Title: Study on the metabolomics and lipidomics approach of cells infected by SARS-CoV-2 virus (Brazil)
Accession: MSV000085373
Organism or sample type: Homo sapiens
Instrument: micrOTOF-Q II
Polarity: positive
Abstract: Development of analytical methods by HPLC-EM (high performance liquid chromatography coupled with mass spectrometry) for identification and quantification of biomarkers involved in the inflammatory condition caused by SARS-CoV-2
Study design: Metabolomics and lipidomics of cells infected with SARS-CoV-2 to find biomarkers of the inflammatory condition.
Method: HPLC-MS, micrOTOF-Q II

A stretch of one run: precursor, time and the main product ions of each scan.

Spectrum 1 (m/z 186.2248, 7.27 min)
1. (128.1374,12)
2. (130.1580,100)
3. (131.1614,12)
4. (186.2211,29)

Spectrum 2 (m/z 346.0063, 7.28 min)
1. (96.0651,5)
2. (97.0686,43)
3. (98.0761,10)
4. (99.0984,8)
5. (99.9494,7)
6. (101.9629,5)
7. (111.0907,12)
8. (112.0972,33)
9. (113.0995,8)
10. (114.9537,6)
11. (115.9766,9)
12. (117.9422,6)
13. (130.9962,5)
14. (132.0015,5)
15. (143.1029,7)
16. (258.0312,28)
17. (259.0514,9)
18. (301.0071,6)
19. (302.0205,100)
20. (303.0279,26)
21. (304.8242,5)
22. (310.1844,6)

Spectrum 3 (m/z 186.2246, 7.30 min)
1. (128.1392,11)
2. (130.1559,100)
3. (131.1618,24)
4. (186.2233,12)

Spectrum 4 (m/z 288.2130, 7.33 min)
1. (114.9605,13)
2. (144.1155,10)
3. (286.0753,15)
4. (288.2091,100)

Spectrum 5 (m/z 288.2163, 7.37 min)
1. (85.0209,20)
2. (85.1108,3)
3. (91.0135,18)
4. (107.0506,17)
5. (259.0734,16)
6. (273.1939,19)
7. (288.2149,100)

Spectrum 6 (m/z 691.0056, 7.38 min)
1. (96.0625,26)
2. (110.0556,25)
3. (112.0950,34)
4. (113.1075,27)
5. (303.0237,18)
6. (313.9860,17)
7. (343.0188,18)
8. (345.9908,25)
9. (347.0457,19)
10. (368.1482,19)
11. (427.9520,21)
12. (507.9243,24)
13. (585.0450,18)
14. (588.0271,25)
15. (602.0373,18)
16. (603.0284,100)
17. (605.0493,30)
18. (623.8625,17)
19. (647.0245,82)
20. (648.0253,26)
21. (649.0532,22)
22. (677.2905,19)

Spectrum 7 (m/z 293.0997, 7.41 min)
1. (101.0413,8)
2. (102.0493,38)
3. (107.0690,9)
4. (114.0572,29)
5. (114.9641,9)
6. (132.0614,100)
7. (133.0697,15)
8. (133.9651,9)
9. (136.9922,7)
10. (160.0515,28)
11. (275.2066,11)

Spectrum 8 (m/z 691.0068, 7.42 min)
1. (112.0949,39)
2. (141.1169,17)
3. (293.1031,29)
4. (302.0075,26)
5. (308.8745,17)
6. (346.0315,23)
7. (349.0076,29)
8. (373.9615,20)
9. (415.8872,17)
10. (418.9009,22)
11. (435.4045,19)
12. (466.1060,23)
13. (470.1598,17)
14. (473.0196,22)
15. (497.1625,25)
16. (519.1530,17)
17. (566.1165,20)
18. (572.9911,29)
19. (601.0103,26)
20. (646.0063,27)
21. (647.0231,100)
22. (648.0862,41)

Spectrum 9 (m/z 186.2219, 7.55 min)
1. (99.0671,6)
2. (101.0344,7)
3. (104.0447,9)
4. (112.0860,8)
5. (128.1376,19)
6. (130.1548,100)
7. (131.1612,16)
8. (186.2251,20)

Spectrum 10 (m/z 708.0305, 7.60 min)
1. (228.1453,7)
2. (302.0218,10)
3. (324.9137,6)
4. (346.0096,23)
5. (347.0173,8)
6. (347.8566,7)
7. (362.9786,7)
8. (426.0390,7)
9. (429.0666,6)
10. (573.0120,9)
11. (586.0206,6)
12. (603.0292,37)
13. (645.0326,10)
14. (647.0208,100)
15. (647.2078,6)
16. (648.0236,30)
17. (649.0366,10)
18. (672.4616,7)
19. (689.0282,6)
20. (691.0167,58)
21. (692.0118,27)
22. (705.5464,7)

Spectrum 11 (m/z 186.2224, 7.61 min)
1. (99.0704,9)
2. (107.0998,5)
3. (111.0515,9)
4. (116.9883,9)
5. (130.0400,5)
6. (130.1541,100)
7. (131.1611,15)
8. (186.2255,35)

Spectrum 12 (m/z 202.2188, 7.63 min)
1. (68.0222,21)
2. (100.1120,16)
3. (101.1096,16)
4. (102.0774,10)
5. (142.1556,100)
6. (143.1668,12)

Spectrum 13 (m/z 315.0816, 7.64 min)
1. (107.9745,12)
2. (122.0862,50)
3. (255.1492,32)
4. (257.0786,44)
5. (258.0738,29)
6. (281.0800,40)
7. (287.1299,100)
8. (288.8634,61)
9. (313.0969,38)
10. (313.3208,13)

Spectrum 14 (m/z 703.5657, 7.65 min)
1. (116.0734,14)
2. (124.9954,13)
3. (261.0544,11)
4. (331.0778,13)
5. (337.0490,12)
6. (346.0031,24)
7. (347.0235,27)
8. (363.0392,14)
9. (373.9467,13)
10. (389.9917,21)
11. (422.2899,12)
12. (576.9150,12)
13. (601.0197,14)
14. (645.0262,37)
15. (647.0359,40)
16. (668.9960,11)
17. (676.8318,14)
18. (685.5329,15)
19. (689.0122,43)
20. (691.0186,35)
21. (692.0128,13)
22. (703.5707,100)

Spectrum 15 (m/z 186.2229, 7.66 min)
1. (97.0439,5)
2. (99.0360,10)
3. (128.1402,20)
4. (130.1595,100)

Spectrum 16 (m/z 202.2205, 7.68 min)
1. (84.0719,10)
2. (91.0513,24)
3. (100.1071,100)
4. (101.1078,34)
5. (102.0518,24)
6. (114.9409,33)
7. (132.9437,13)
8. (142.1476,42)
9. (143.1574,15)

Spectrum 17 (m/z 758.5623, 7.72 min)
1. (105.0590,2)
2. (114.0589,2)
3. (125.0124,2)
4. (132.0728,2)
5. (143.0101,3)
6. (184.0871,2)
7. (185.0736,2)
8. (289.0967,2)
9. (306.0240,2)
10. (315.0717,7)
11. (316.0776,2)
12. (346.0213,3)
13. (349.0001,2)
14. (367.1336,2)
15. (403.2123,2)
16. (416.2487,2)
17. (474.8337,2)
18. (572.1403,2)
19. (576.4152,2)
20. (666.2722,2)
21. (709.8884,2)
22. (758.5579,100)

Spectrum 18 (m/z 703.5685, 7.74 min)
1. (104.1032,11)
2. (113.1050,7)
3. (125.9984,8)
4. (184.0658,21)
5. (302.1138,11)
6. (302.9627,7)
7. (319.0090,7)
8. (344.0026,7)
9. (357.2766,7)
10. (412.9696,8)
11. (413.9931,8)
12. (442.9850,8)
13. (572.3145,12)
14. (643.0308,7)
15. (645.0565,8)
16. (646.0093,11)
17. (647.0283,25)
18. (651.9731,7)
19. (668.0051,7)
20. (688.9965,13)
21. (691.0097,26)
22. (703.5667,100)

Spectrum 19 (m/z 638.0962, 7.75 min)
1. (132.0653,16)
2. (293.0961,100)
3. (294.1030,14)

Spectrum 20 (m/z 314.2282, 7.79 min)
1. (85.0232,9)
2. (102.0815,10)
3. (107.0791,10)
4. (109.0979,1)
5. (110.0907,5)
6. (129.1085,4)
7. (157.0674,8)
8. (162.0959,9)
9. (164.2090,2)
10. (240.1163,12)
11. (251.1633,5)
12. (255.0135,4)
13. (267.0049,2)
14. (277.1632,4)
15. (283.1450,8)
16. (287.1253,7)
17. (296.1781,11)
18. (297.1194,10)
19. (314.2306,100)

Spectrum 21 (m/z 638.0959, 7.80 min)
1. (132.0648,19)
2. (272.1974,6)
3. (293.0959,100)
4. (294.1058,11)
5. (295.1111,7)
6. (346.0119,5)
7. (575.9683,4)

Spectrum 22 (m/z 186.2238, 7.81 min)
1. (100.0602,11)
2. (103.0571,14)
3. (128.1384,16)
4. (130.1579,100)
5. (131.1489,6)
6. (186.2213,15)

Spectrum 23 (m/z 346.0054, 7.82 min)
1. (97.0658,13)
2. (98.0825,6)
3. (99.0914,5)
4. (99.9751,5)
5. (100.0854,6)
6. (105.0791,5)
7. (111.0858,18)
8. (112.0943,100)
9. (113.1034,14)
10. (113.9899,5)
11. (127.9800,9)
12. (172.0288,6)
13. (213.0413,5)
14. (246.1341,5)
15. (258.0295,26)
16. (279.1891,6)
17. (284.0777,6)
18. (300.0025,8)
19. (302.0219,98)
20. (303.0160,26)
21. (304.0243,9)
22. (346.0004,13)

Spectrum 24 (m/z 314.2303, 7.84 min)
1. (91.0564,3)
2. (111.0804,15)
3. (118.0628,12)
4. (254.1425,9)
5. (255.1502,21)
6. (256.1601,5)
7. (259.1817,9)
8. (264.1488,13)
9. (269.7230,6)
10. (284.7531,4)
11. (287.1366,43)
12. (287.2366,13)
13. (297.1658,2)
14. (314.2336,100)

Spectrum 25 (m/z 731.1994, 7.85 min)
1. (112.0955,9)
2. (302.0157,10)
3. (303.0201,4)
4. (344.0056,4)
5. (346.0060,100)
6. (347.0091,21)
7. (669.0076,5)

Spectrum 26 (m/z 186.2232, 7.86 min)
1. (97.0418,5)
2. (99.0570,37)
3. (105.0599,14)
4. (128.1448,6)
5. (129.1283,11)
6. (130.1547,100)
7. (186.2194,49)

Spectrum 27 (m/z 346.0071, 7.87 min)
1. (84.9543,6)
2. (97.0707,18)
3. (99.0857,7)
4. (111.0871,25)
5. (112.0975,42)
6. (116.9774,8)
7. (128.9630,5)
8. (129.9923,5)
9. (130.9661,5)
10. (139.0109,4)
11. (158.1607,4)
12. (172.0310,4)
13. (176.0338,5)
14. (259.0422,6)
15. (268.0792,4)
16. (286.1060,5)
17. (297.1540,4)
18. (302.0191,100)
19. (303.0226,17)
20. (346.0033,12)

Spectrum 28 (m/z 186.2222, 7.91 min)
1. (101.0353,8)
2. (130.1586,100)
3. (131.1579,13)
4. (186.2245,30)

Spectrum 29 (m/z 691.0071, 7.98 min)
1. (102.0693,18)
2. (273.1573,19)
3. (295.1042,18)
4. (302.0140,17)
5. (305.9442,16)
6. (332.0679,17)
7. (346.0227,15)
8. (347.0111,28)
9. (388.2271,14)
10. (454.2208,16)
11. (493.3191,15)
12. (575.0447,16)
13. (592.9987,16)
14. (600.1631,18)
15. (603.0370,17)
16. (604.0410,20)
17. (614.0454,18)
18. (642.3929,15)
19. (645.0120,17)
20. (647.0203,100)
21. (648.1151,17)
22. (649.8720,15)

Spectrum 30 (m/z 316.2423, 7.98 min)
1. (93.0496,3)
2. (96.0458,3)
3. (105.0426,5)
4. (106.9010,3)
5. (121.9888,4)
6. (156.1325,1)
7. (245.9105,1)
8. (256.0895,2)
9. (257.1628,2)
10. (272.0344,3)
11. (281.1742,2)
12. (283.1514,3)
13. (284.3192,1)
14. (297.1172,3)
15. (300.0965,2)
16. (303.1608,3)
17. (313.7170,1)
18. (314.7113,1)
19. (316.2434,100)
